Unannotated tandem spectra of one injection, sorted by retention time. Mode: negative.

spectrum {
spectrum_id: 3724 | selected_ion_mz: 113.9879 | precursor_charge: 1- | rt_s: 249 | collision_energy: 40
idx;Ion m/z;Relative
1;62.3697;1000
2;77.6513;635
3;78.8584;632
4;70.3779;626
5;69.1427;622
6;53.2953;578
}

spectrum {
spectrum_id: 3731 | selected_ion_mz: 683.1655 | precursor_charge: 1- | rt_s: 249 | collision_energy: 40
idx;Ion m/z;Relative
1;216.0739;1000
2;216.0997;280
3;301.0083;272
4;300.9724;225
5;221.2519;131
6;384.2664;126
7;173.8787;116
}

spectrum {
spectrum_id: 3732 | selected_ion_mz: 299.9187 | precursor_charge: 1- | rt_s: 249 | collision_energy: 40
idx;Ion m/z;Relative
1;221.6039;1000
2;221.5802;884
3;231.9338;695
4;216.0679;614
5;87.5057;438
6;231.4817;411
7;171.1990;388
}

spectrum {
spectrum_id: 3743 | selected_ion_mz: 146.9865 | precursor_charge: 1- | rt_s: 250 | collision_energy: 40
idx;Ion m/z;Relative
1;62.4073;1000
2;53.6652;681
3;59.7916;583
4;57.2549;535
5;59.3176;517
}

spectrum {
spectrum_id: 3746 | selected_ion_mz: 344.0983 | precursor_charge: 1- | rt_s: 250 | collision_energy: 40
idx;Ion m/z;Relative
1;344.1014;1000
2;300.9768;617
3;188.8849;432
}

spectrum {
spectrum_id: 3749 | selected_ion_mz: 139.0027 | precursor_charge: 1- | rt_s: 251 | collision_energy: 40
idx;Ion m/z;Relative
1;88.9344;1000
2;56.0548;845
3;101.1471;845
4;52.1270;782
}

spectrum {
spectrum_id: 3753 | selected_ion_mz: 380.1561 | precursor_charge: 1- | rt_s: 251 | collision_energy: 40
idx;Ion m/z;Relative
1;380.1605;1000
2;300.9896;663
3;146.0829;333
4;297.7782;263
5;310.9361;221
}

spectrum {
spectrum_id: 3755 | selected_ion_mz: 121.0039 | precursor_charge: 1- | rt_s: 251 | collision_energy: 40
idx;Ion m/z;Relative
1;86.6454;1000
2;54.2551;926
3;55.9287;923
4;58.3071;909
5;60.8332;832
}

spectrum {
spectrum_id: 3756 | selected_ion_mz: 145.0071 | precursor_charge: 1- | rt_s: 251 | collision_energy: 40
idx;Ion m/z;Relative
1;74.4710;1000
2;72.0646;898
}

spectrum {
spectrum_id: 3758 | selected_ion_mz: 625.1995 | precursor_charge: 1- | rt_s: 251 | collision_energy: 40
idx;Ion m/z;Relative
1;300.9854;1000
2;251.1028;589
3;217.2224;551
4;595.1296;506
5;195.0248;497
6;112.0065;493
7;85.9655;472
}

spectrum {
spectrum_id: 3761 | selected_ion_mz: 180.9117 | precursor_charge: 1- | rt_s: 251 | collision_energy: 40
idx;Ion m/z;Relative
1;136.9826;1000
2;92.9926;397
3;112.9844;375
4;92.9187;239
5;136.9087;135
6;89.0233;126
7;71.0126;115
8;101.0231;114
9;59.0126;107
10;166.0264;96
11;152.9164;70
12;151.0043;44
13;163.0620;42
14;86.9859;38
15;68.9949;35
16;180.9133;30
17;108.9899;23
18;85.0286;23
19;119.0346;21
}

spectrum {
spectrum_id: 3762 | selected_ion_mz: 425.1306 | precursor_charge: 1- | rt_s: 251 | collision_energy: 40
idx;Ion m/z;Relative
1;217.7999;1000
2;217.7734;556
3;425.1343;333
4;300.9774;327
5;327.6613;229
6;373.9830;225
7;359.1689;218
8;252.0383;196
}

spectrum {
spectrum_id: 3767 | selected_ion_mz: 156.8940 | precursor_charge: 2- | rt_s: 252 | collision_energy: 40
idx;Ion m/z;Relative
1;89.0232;1000
2;156.8940;340
3;220.1719;67
4;114.0309;46
5;128.9010;44
6;127.0034;34
7;96.9598;31
8;97.0038;31
9;88.9873;27
10;113.0605;23
}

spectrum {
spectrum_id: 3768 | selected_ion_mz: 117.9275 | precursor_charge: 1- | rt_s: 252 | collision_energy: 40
idx;Ion m/z;Relative
1;114.0344;1000
2;58.3141;963
3;109.5826;916
4;53.6780;912
5;65.3426;910
}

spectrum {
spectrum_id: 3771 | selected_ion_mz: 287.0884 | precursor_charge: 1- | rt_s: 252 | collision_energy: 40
idx;Ion m/z;Relative
1;241.0861;1000
2;157.0778;537
3;219.0784;462
4;218.9859;373
5;102.0484;323
6;241.0619;277
7;140.0165;264
8;197.9371;259
}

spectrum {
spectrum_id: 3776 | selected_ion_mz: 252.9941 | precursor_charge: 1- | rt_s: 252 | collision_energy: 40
idx;Ion m/z;Relative
1;217.5687;1000
2;62.3761;198
3;173.7616;141
4;175.2305;140
5;51.7417;130
6;59.2783;122
7;63.4249;116
8;133.2066;113
}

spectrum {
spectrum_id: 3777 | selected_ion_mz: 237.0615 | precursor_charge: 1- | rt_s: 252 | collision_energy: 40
idx;Ion m/z;Relative
1;221.5994;1000
2;221.5765;512
3;98.8117;422
4;217.5330;405
5;187.1188;380
6;113.7783;372
7;106.6871;366
8;124.5551;361
9;113.5841;356
10;77.4027;354
11;83.5131;333
}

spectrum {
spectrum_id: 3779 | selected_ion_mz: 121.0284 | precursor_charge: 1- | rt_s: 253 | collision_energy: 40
idx;Ion m/z;Relative
1;121.0285;1000
2;62.3963;123
3;110.6786;62
4;59.3991;60
5;51.7236;54
6;52.8734;54
}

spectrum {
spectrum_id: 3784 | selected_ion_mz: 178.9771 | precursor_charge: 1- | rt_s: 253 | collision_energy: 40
idx;Ion m/z;Relative
1;134.9868;1000
2;90.9969;391
3;178.9790;346
4;150.9531;129
5;59.0127;54
6;71.0126;49
7;92.9952;46
8;89.0238;45
9;122.9592;36
10;87.0082;28
}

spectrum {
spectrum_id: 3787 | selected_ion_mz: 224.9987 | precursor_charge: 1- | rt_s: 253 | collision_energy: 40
idx;Ion m/z;Relative
1;89.0230;1000
2;179.0566;390
3;59.0128;324
4;71.0126;270
5;225.0008;245
6;156.9906;204
7;92.9949;192
8;111.0065;168
9;113.0243;165
10;84.0244;151
}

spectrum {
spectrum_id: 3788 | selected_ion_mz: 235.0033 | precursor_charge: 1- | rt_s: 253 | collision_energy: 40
idx;Ion m/z;Relative
1;166.9243;1000
2;216.9236;919
3;74.9837;677
}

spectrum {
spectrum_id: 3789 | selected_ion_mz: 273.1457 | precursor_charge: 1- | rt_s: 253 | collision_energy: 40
idx;Ion m/z;Relative
1;216.9337;1000
2;216.9083;519
3;159.0466;274
4;140.9116;232
5;113.8427;219
6;217.9854;206
7;70.8931;184
8;87.9475;171
}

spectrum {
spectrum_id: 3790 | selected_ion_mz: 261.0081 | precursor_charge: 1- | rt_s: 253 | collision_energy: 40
idx;Ion m/z;Relative
1;261.0081;1000
2;214.9282;815
3;181.0511;741
4;200.0444;461
5;215.0942;449
6;51.9570;429
}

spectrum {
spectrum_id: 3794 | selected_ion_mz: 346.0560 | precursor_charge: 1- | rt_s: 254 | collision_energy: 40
idx;Ion m/z;Relative
1;78.9584;1000
2;215.2950;761
3;221.5818;685
4;346.0563;562
5;221.6051;473
6;300.9918;462
7;215.3478;417
8;56.3853;288
9;50.2533;283
10;101.8284;265
11;58.2152;254
12;53.6216;254
13;62.4844;247
14;62.4092;242
}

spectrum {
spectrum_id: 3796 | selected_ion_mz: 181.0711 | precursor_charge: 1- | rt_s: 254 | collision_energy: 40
idx;Ion m/z;Relative
1;136.9826;1000
2;92.9926;448
3;112.9845;414
4;181.0710;290
5;92.9188;211
6;136.9089;154
7;101.0232;153
8;89.0233;120
9;71.0126;119
10;59.0127;97
11;166.0265;81
12;152.9163;77
13;163.0622;45
14;151.0046;42
15;86.9859;38
16;119.0348;32
17;85.0289;30
18;138.0556;30
19;68.9949;30
20;113.0242;26
21;108.9904;23
22;132.9908;23
}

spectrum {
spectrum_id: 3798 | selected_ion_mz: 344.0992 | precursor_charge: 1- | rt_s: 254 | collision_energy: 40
idx;Ion m/z;Relative
1;300.9900;1000
2;344.1018;577
3;178.0990;405
4;111.9598;403
}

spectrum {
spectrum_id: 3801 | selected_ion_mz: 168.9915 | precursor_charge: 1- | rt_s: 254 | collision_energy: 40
idx;Ion m/z;Relative
1;168.9916;1000
2;97.0293;428
3;125.0247;413
4;140.9516;384
5;124.9576;359
6;112.9559;311
7;148.9858;298
8;120.9906;282
9;101.0241;231
10;140.9250;224
11;97.0652;215
12;125.0604;193
13;125.0975;162
14;78.9591;141
}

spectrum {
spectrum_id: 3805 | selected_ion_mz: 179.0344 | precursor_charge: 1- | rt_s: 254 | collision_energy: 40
idx;Ion m/z;Relative
1;134.9870;1000
2;90.9970;372
3;150.9532;122
4;179.0335;89
5;59.0126;57
6;89.0241;42
7;92.9953;40
8;122.9593;37
9;71.0132;36
10;161.0469;32
11;87.0084;27
12;151.0404;22
}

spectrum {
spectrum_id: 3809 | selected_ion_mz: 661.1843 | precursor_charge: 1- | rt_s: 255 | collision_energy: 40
idx;Ion m/z;Relative
1;661.1817;1000
2;75.0083;512
3;300.9817;418
4;71.0133;338
5;59.0130;241
6;550.5800;208
7;377.2218;203
8;447.0853;202
9;283.1665;202
10;191.0410;201
11;113.0247;187
12;387.9642;186
13;53.0569;184
14;159.0867;175
15;121.9671;173
}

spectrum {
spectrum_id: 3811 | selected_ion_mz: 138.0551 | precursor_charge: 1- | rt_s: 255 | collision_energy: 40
idx;Ion m/z;Relative
1;62.4159;1000
2;126.5551;670
3;106.8287;569
4;110.1006;557
5;92.3714;553
6;105.0611;548
7;76.4752;499
8;117.4762;485
9;80.6646;482
}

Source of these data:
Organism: Triticum aestivum
Instrument: Thermo Q Exactive HF-X Orbitrap
This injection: material: grain; strain: Zhoumai 22; method: negative polarity, C18; extract: 80% methanol; cultivar: ZM22; chromatography: Reversed phase; Thermo Hypersil GOLD C18 (100 x 2.1mm, 1.9um)
Dataset: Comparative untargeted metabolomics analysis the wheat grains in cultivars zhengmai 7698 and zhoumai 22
